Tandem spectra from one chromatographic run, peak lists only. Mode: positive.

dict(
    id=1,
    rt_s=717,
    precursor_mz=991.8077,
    peakList=[
    (135.0099, 8),
    (158.9659, 13),
    (226.8983, 7),
    (226.9503, 100),
    (243.9382, 12),
    (294.9414, 6),
    (311.0052, 7),
    (311.9286, 6),
    (336.9377, 6),
    (344.9032, 6),
    (352.0376, 6),
    (352.8876, 7),
    (362.9237, 20),
    (375.0496, 6),
    (379.8588, 7),
    (379.9175, 10),
    (430.8674, 9),
    (430.9059, 20),
    (447.9102, 10),
    (447.9928, 7),
    (451.8962, 6),
    (498.8819, 7),
    (515.8382, 9),
    (518.9651, 8),
    (566.8992, 8),
    (584.8736, 8),
    (651.8753, 13),
    (720.8661, 9)
]
)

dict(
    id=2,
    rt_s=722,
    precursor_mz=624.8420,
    peakList=[
    (134.9974, 10),
    (148.0347, 5),
    (158.9628, 20),
    (200.9483, 23),
    (216.9228, 15),
    (218.8915, 7),
    (218.9206, 7),
    (226.9495, 22),
    (227.9589, 5),
    (270.9831, 10),
    (329.9641, 5),
    (331.0007, 7),
    (331.9619, 6),
    (334.9149, 5),
    (351.9558, 6),
    (352.0045, 5),
    (415.9608, 10),
    (455.9897, 11),
    (457.9566, 6),
    (477.9833, 11),
    (479.0135, 6),
    (495.9901, 6),
    (540.0092, 13),
    (558.0170, 11),
    (621.9033, 7),
    (621.9441, 11),
    (622.0276, 100),
    (623.0356, 32)
]
)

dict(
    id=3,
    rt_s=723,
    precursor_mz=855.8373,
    peakList=[
    (158.9642, 17),
    (175.0406, 5),
    (175.9531, 5),
    (176.0566, 5),
    (200.9577, 11),
    (226.9529, 100),
    (227.9616, 5),
    (243.9380, 13),
    (244.9355, 3),
    (244.9642, 4),
    (270.9585, 5),
    (294.9435, 10),
    (299.1129, 4),
    (302.9290, 4),
    (310.9673, 6),
    (312.0358, 12),
    (312.9321, 4),
    (336.9154, 5),
    (362.9261, 18),
    (363.9277, 4),
    (364.9245, 4),
    (378.9137, 3),
    (379.8813, 6),
    (430.9221, 15),
    (447.9030, 10),
    (448.9191, 4),
    (448.9601, 4),
    (489.0084, 3)
]
)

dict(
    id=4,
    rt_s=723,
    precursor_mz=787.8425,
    peakList=[
    (107.9658, 4),
    (158.9655, 17),
    (175.0333, 4),
    (176.0641, 6),
    (200.9574, 8),
    (226.9521, 100),
    (227.9533, 6),
    (243.9360, 18),
    (244.9792, 12),
    (270.9788, 5),
    (286.9574, 3),
    (294.9380, 12),
    (310.9131, 4),
    (310.9984, 6),
    (312.0385, 7),
    (362.9247, 11),
    (363.9396, 5),
    (366.8698, 4),
    (379.8941, 6),
    (394.8262, 4),
    (430.9195, 8),
    (447.9059, 6)
]
)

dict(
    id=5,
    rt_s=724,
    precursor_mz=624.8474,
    peakList=[
    (103.0098, 3),
    (134.0237, 3),
    (158.9637, 20),
    (200.9534, 18),
    (216.9265, 11),
    (218.9178, 10),
    (226.9494, 34),
    (252.9428, 3),
    (269.9986, 4),
    (270.9756, 5),
    (290.8851, 4),
    (292.9207, 4),
    (309.9353, 4),
    (331.9533, 4),
    (340.3505, 7),
    (353.0574, 3),
    (362.8923, 3),
    (393.9669, 4),
    (413.9758, 5),
    (455.9937, 8),
    (476.9951, 4),
    (477.9971, 5),
    (540.0076, 22),
    (558.0246, 6),
    (622.0293, 100),
    (622.9451, 4),
    (623.0142, 16),
    (623.0408, 21)
]
)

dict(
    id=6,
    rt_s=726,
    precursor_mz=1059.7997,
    peakList=[
    (135.0072, 6),
    (158.9580, 14),
    (200.9403, 15),
    (226.9519, 100),
    (243.8892, 6),
    (243.9408, 6),
    (270.9555, 12),
    (270.9768, 13),
    (294.9328, 18),
    (310.9583, 6),
    (311.9124, 6),
    (352.9028, 8),
    (362.9292, 27),
    (378.9196, 7),
    (379.8856, 6),
    (379.9164, 11),
    (430.9140, 21),
    (447.9012, 21),
    (472.9046, 6),
    (480.8289, 7),
    (498.8756, 9),
    (499.9090, 10),
    (515.8995, 11),
    (515.9797, 9),
    (566.8674, 9),
    (583.8860, 10),
    (719.8284, 7),
    (719.8700, 6)
]
)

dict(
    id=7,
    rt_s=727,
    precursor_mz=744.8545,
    peakList=[
    (134.9713, 4),
    (134.9987, 12),
    (158.9575, 8),
    (200.9533, 100),
    (202.9867, 4),
    (226.9550, 39),
    (232.9115, 6),
    (268.9265, 5),
    (269.9944, 6),
    (270.9261, 4),
    (270.9739, 15),
    (311.9377, 4),
    (330.7500, 4),
    (332.9165, 4),
    (336.9204, 16),
    (362.9396, 6),
    (379.8923, 4),
    (379.9716, 4),
    (404.9170, 4),
    (447.8873, 4),
    (472.9013, 8),
    (474.9347, 5)
]
)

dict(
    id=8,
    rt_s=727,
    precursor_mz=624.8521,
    peakList=[
    (158.9656, 28),
    (200.9262, 4),
    (200.9536, 10),
    (216.9198, 51),
    (217.9375, 4),
    (218.9251, 11),
    (226.9550, 31),
    (270.9811, 7),
    (290.0072, 3),
    (311.2927, 3),
    (331.9389, 5),
    (353.9585, 4),
    (393.9792, 4),
    (413.9688, 4),
    (456.0067, 4),
    (475.9811, 4),
    (477.9834, 9),
    (539.9131, 4),
    (539.9958, 13),
    (541.0117, 5),
    (558.0098, 6),
    (621.7878, 7),
    (621.8233, 5),
    (621.9530, 23),
    (622.0246, 100),
    (623.0344, 29)
]
)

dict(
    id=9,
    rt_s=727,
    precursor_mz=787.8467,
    peakList=[
    (96.1228, 4),
    (158.9705, 21),
    (174.9633, 4),
    (175.9537, 3),
    (176.0736, 4),
    (200.9556, 12),
    (216.9254, 5),
    (226.9523, 100),
    (243.9368, 24),
    (244.9432, 4),
    (244.9852, 5),
    (270.9764, 4),
    (283.0551, 3),
    (294.9082, 5),
    (294.9404, 5),
    (298.0469, 3),
    (310.9262, 9),
    (311.9074, 7),
    (311.9355, 3),
    (312.0377, 3),
    (336.9233, 4),
    (352.9037, 3),
    (362.8922, 5),
    (378.9081, 6),
    (379.9127, 4),
    (380.9554, 6),
    (430.9072, 6),
    (447.9168, 3)
]
)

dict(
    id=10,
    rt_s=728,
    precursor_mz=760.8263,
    peakList=[
    (158.9688, 19),
    (184.0742, 13),
    (200.9506, 26),
    (206.9034, 5),
    (216.9213, 52),
    (218.9066, 16),
    (226.9075, 6),
    (226.9523, 100),
    (227.9579, 11),
    (284.9524, 5),
    (285.8981, 5),
    (294.9161, 7),
    (336.9157, 9),
    (336.9406, 7),
    (352.8943, 11),
    (353.9163, 7),
    (354.8877, 8),
    (385.8811, 5),
    (404.8414, 5),
    (420.8782, 18),
    (422.8554, 5),
    (422.8866, 5),
    (430.9124, 12),
    (489.8815, 5)
]
)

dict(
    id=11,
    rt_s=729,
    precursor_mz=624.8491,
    peakList=[
    (158.9646, 13),
    (200.9526, 37),
    (216.9276, 23),
    (217.9411, 4),
    (218.9210, 3),
    (226.9271, 8),
    (226.9523, 27),
    (336.9251, 4),
    (340.3541, 6),
    (352.9124, 4),
    (353.9085, 3),
    (393.9621, 6),
    (413.9708, 6),
    (455.9757, 5),
    (457.9817, 3),
    (475.9567, 3),
    (475.9984, 3),
    (477.9743, 6),
    (479.9721, 3),
    (539.9415, 5),
    (539.9838, 11),
    (540.0148, 13),
    (558.0231, 7),
    (602.0136, 3),
    (621.9139, 10),
    (622.0281, 100),
    (622.9333, 3),
    (623.0370, 28)
]
)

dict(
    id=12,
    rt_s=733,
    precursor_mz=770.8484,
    peakList=[
    (158.9648, 16),
    (226.9520, 100),
    (227.9560, 5),
    (294.9417, 6),
    (362.9240, 17),
    (363.9264, 2),
    (430.9117, 10)
]
)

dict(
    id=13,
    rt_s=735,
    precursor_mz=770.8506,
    peakList=[
    (158.9652, 12),
    (226.9513, 100),
    (227.9574, 3),
    (294.9396, 5),
    (362.9233, 15),
    (430.9105, 9),
    (498.9023, 2)
]
)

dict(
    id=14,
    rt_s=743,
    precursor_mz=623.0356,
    peakList=[
    (204.9816, 6),
    (245.9357, 6),
    (247.9349, 6),
    (248.9782, 7),
    (265.9436, 7),
    (269.9382, 7),
    (274.9343, 6),
    (287.9588, 5),
    (288.9380, 5),
    (289.9440, 8),
    (331.9557, 12),
    (351.9594, 9),
    (393.9652, 28),
    (413.8964, 5),
    (413.9701, 17),
    (414.9659, 5),
    (415.9717, 15),
    (416.9529, 5),
    (455.9870, 19),
    (457.9797, 8),
    (475.9898, 27),
    (477.9417, 17),
    (477.9954, 42),
    (540.0048, 96),
    (540.9962, 13),
    (558.0139, 24),
    (559.0146, 5),
    (623.0299, 100)
]
)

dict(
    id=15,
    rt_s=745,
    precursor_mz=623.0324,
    peakList=[
    (204.9758, 8),
    (245.9460, 4),
    (247.9352, 6),
    (287.9478, 9),
    (289.9503, 9),
    (290.9252, 5),
    (329.9630, 6),
    (331.9617, 9),
    (333.9520, 4),
    (351.9550, 11),
    (352.9476, 4),
    (353.9488, 4),
    (373.9692, 6),
    (391.9698, 7),
    (393.9705, 17),
    (395.9666, 12),
    (413.9709, 14),
    (415.9711, 18),
    (455.9912, 22),
    (457.9829, 6),
    (475.9975, 21),
    (477.9858, 23),
    (478.9971, 7),
    (539.8839, 4),
    (540.0055, 100),
    (541.0096, 16),
    (558.0156, 25),
    (623.0360, 86)
]
)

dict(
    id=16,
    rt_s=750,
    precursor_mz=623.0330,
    peakList=[
    (245.9361, 5),
    (287.9384, 6),
    (289.9467, 6),
    (290.9285, 6),
    (292.9210, 6),
    (309.9492, 5),
    (331.9531, 15),
    (333.9532, 4),
    (349.9719, 4),
    (351.9615, 11),
    (353.9586, 5),
    (371.9714, 5),
    (373.9622, 4),
    (393.9708, 24),
    (395.9667, 7),
    (413.9763, 15),
    (415.9693, 13),
    (455.9843, 16),
    (457.9761, 6),
    (475.9960, 21),
    (476.9856, 4),
    (477.9882, 50),
    (478.9859, 5),
    (540.0075, 99),
    (541.0080, 12),
    (558.0165, 34),
    (559.0178, 6),
    (623.0345, 100)
]
)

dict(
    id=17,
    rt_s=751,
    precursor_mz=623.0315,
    peakList=[
    (191.9583, 4),
    (269.9347, 4),
    (274.9309, 4),
    (288.9361, 4),
    (289.9414, 6),
    (290.9232, 5),
    (291.9381, 5),
    (311.9427, 4),
    (331.9524, 12),
    (333.9522, 7),
    (351.9621, 9),
    (353.9539, 4),
    (373.9646, 6),
    (391.9733, 6),
    (393.9739, 23),
    (395.9679, 5),
    (413.9774, 16),
    (415.9719, 13),
    (455.9871, 20),
    (457.9844, 6),
    (475.9922, 24),
    (476.9904, 4),
    (477.9901, 41),
    (540.0071, 100),
    (541.0048, 12),
    (558.0160, 38),
    (559.0220, 4),
    (623.0316, 92)
]
)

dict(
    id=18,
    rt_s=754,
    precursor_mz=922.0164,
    peakList=[
    (301.1453, 9),
    (353.6852, 5),
    (393.1171, 6),
    (427.1622, 5),
    (677.9807, 5),
    (922.0153, 100)
]
)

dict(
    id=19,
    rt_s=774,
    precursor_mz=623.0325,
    peakList=[
    (125.9932, 4),
    (204.9767, 4),
    (248.9782, 3),
    (269.9401, 5),
    (287.9456, 4),
    (289.9444, 7),
    (290.9319, 4),
    (329.9606, 5),
    (331.9537, 11),
    (333.9515, 4),
    (351.9588, 8),
    (352.9438, 3),
    (353.9552, 6),
    (373.9651, 5),
    (393.9680, 20),
    (395.9651, 5),
    (413.9781, 17),
    (415.9750, 12),
    (455.9879, 21),
    (457.9843, 5),
    (475.9935, 22),
    (477.9886, 40),
    (478.9911, 6),
    (540.0052, 100),
    (541.0081, 10),
    (558.0151, 33),
    (559.0266, 4),
    (623.0323, 96)
]
)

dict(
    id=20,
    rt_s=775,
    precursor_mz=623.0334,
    peakList=[
    (125.9930, 4),
    (269.9374, 5),
    (287.9482, 5),
    (289.9438, 7),
    (290.9288, 5),
    (291.9366, 4),
    (329.9570, 6),
    (331.9541, 11),
    (349.9651, 4),
    (351.9600, 9),
    (352.9481, 4),
    (353.9500, 5),
    (373.9624, 5),
    (391.9712, 4),
    (393.9720, 26),
    (395.9721, 5),
    (413.9757, 17),
    (415.9719, 17),
    (455.9860, 19),
    (457.9782, 7),
    (475.9923, 26),
    (477.9889, 40),
    (478.9903, 6),
    (540.0051, 100),
    (541.0061, 11),
    (558.0172, 32),
    (559.0264, 5),
    (623.0306, 88)
]
)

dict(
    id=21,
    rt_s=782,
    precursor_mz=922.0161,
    peakList=[
    (301.0816, 4),
    (301.1204, 4),
    (500.7964, 4),
    (571.9476, 4),
    (578.2736, 4),
    (789.9973, 4),
    (922.0208, 100)
]
)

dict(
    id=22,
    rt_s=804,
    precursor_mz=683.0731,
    peakList=[
    (421.0018, 5),
    (540.0157, 6),
    (558.0078, 5),
    (601.9979, 5),
    (621.9370, 20),
    (622.0249, 100),
    (623.0424, 22)
]
)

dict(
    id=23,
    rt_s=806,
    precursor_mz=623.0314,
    peakList=[
    (248.9823, 4),
    (269.9382, 4),
    (287.9462, 5),
    (289.9429, 6),
    (290.9288, 5),
    (291.9357, 5),
    (329.9607, 4),
    (331.9529, 12),
    (333.9484, 5),
    (351.9609, 10),
    (353.9519, 4),
    (373.9684, 4),
    (393.9692, 18),
    (395.9641, 4),
    (411.9755, 4),
    (413.9805, 14),
    (415.9729, 15),
    (416.9617, 3),
    (455.9879, 21),
    (457.9836, 7),
    (475.9934, 24),
    (477.9886, 40),
    (478.9798, 4),
    (540.0062, 100),
    (541.0126, 12),
    (558.0153, 35),
    (559.0200, 4),
    (623.0331, 90)
]
)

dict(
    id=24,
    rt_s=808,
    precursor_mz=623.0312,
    peakList=[
    (245.9386, 3),
    (269.9398, 5),
    (287.9432, 4),
    (289.9425, 7),
    (311.9513, 3),
    (329.9532, 5),
    (331.9513, 13),
    (333.9505, 4),
    (351.9610, 10),
    (352.9438, 4),
    (353.9578, 6),
    (373.9627, 5),
    (393.9720, 25),
    (395.9684, 4),
    (413.9759, 16),
    (414.9612, 4),
    (415.9748, 15),
    (416.9590, 3),
    (455.9882, 19),
    (457.9819, 5),
    (475.9920, 21),
    (477.9899, 39),
    (478.9807, 5),
    (540.0062, 100),
    (541.0065, 10),
    (558.0162, 29),
    (559.0229, 4),
    (623.0341, 91)
]
)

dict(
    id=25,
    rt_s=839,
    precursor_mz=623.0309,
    peakList=[
    (269.9370, 4),
    (274.9319, 4),
    (287.9455, 5),
    (289.9430, 8),
    (290.9311, 5),
    (291.9348, 4),
    (329.9594, 4),
    (331.9532, 13),
    (333.9504, 5),
    (351.9588, 9),
    (352.9461, 4),
    (353.9514, 5),
    (371.9680, 5),
    (373.9659, 5),
    (393.9718, 22),
    (395.9633, 5),
    (413.9745, 18),
    (415.9712, 16),
    (455.9881, 19),
    (457.9865, 7),
    (475.9913, 24),
    (477.9899, 41),
    (478.9891, 5),
    (540.0057, 100),
    (541.0111, 13),
    (558.0154, 29),
    (559.0182, 5),
    (623.0316, 91)
]
)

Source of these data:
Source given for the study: animalia
Acquired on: maXis
Preparation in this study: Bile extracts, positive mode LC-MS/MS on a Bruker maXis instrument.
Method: positive mode LC-MS/MS, maXis
Material: bile
Dataset: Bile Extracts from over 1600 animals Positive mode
